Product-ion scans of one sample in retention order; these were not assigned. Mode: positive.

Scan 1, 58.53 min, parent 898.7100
major: [880.487,881.753]
moderate: [255.235,319.317,341.073,367.303,451.338,452.354,453.318,469.440,486.937,509.564,528.625,533.853,557.195,594.278,597.541,628.585,695.436,718.883,732.887,736.756,826.447,839.365,848.416,854.404,857.261,869.403]

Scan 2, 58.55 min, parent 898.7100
major: [881.338]
moderate: [452.408,881.977]
minor: [223.172,273.126,380.342,453.464,475.377,527.646,565.624,578.620,643.103,659.964,667.315,669.430,685.706,699.970,735.995,766.740,769.621,790.309,792.883,805.169,813.624,816.538,839.717,843.550,870.477]

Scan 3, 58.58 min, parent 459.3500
major: [97.115,153.076,289.176,301.115,307.264,321.229,441.412]
moderate: [139.145,149.007,287.172,303.255,319.294,442.420]
minor: [167.116,229.292,265.189,305.213,306.280,309.276,311.296,325.351,375.053,399.378,401.373,403.185,409.474,417.370,423.401]

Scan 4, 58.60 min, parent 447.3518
major: [141.052,289.077]
moderate: [85.095,99.104,307.152]
minor: [83.096,148.974,287.060,287.714]

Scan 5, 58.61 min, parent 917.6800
major: [469.432,470.372,471.436,900.384]
moderate: [274.288,639.440,793.624,832.583,846.626,881.616,889.789]
minor: [427.374,442.311,505.608,605.770,628.556,657.655,694.553,731.832,769.598,781.760,813.768,817.695,852.524,859.787,861.651,883.775,899.203]

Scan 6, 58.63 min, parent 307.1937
major: [148.971]
moderate: [85.109,141.123,166.965,289.148]
minor: [99.089,251.255]

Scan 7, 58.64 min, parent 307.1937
major: [149.030]
moderate: [85.119,141.107,167.003,289.147]
minor: [99.134]

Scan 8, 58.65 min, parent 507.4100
major: [243.019,271.051]
moderate: [255.056,259.015]
minor: [95.086,102.125,111.119,139.927,148.016,185.062,193.819,200.046,214.987,225.007,241.004,253.040,263.269,355.172,382.015,464.537,488.073,507.417]

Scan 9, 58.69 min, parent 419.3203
major: [127.103,275.165]
moderate: [148.985,289.275,293.188,401.403]
minor: [97.117,123.119,155.137,165.954,167.095,183.061,191.150,195.110,255.264,261.168,273.029,279.013,303.129,307.311,334.406,345.343,359.293,363.283,369.452,373.411,375.353,402.277]

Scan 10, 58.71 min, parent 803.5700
major: [219.223,220.128]
moderate: [221.249,750.700,785.788,786.687]
minor: [184.075,203.189,204.110,222.128,309.314,469.529,557.335,562.344,606.073,662.740,667.328,709.254,718.487,729.007,729.703,730.601,743.713,744.608,767.409,768.633,784.785,803.575]

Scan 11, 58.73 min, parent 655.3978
major: [194.998,637.570,638.464]
moderate: [401.745,509.075,599.345,619.653,636.620,639.399]
minor: [283.313,297.290,314.204,335.253,382.468,388.057,422.230,431.742,470.710,472.057,474.442,535.272,596.515,597.551,615.353,618.067,620.861,627.524,631.499]

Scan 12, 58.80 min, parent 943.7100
major: [483.503]
moderate: [507.443,511.242,515.556,782.855,925.865,926.851,943.714]
minor: [521.630,605.521,617.793,632.538,661.917,671.408,673.510,674.667,703.423,753.340,755.703,785.620,797.655,831.490,844.582,899.259,900.135,907.860,911.027,927.480]

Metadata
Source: Mus musculus
Acquired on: LTQ Orbitrap Velos
Preparation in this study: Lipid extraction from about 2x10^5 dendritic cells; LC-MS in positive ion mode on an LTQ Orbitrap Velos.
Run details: time: 8 h; material: dendritic cells; method: lipidomics, positive mode, LTQ Orbitrap Velos; treatment: West Nile virus wild type (WNV-NY)
Project: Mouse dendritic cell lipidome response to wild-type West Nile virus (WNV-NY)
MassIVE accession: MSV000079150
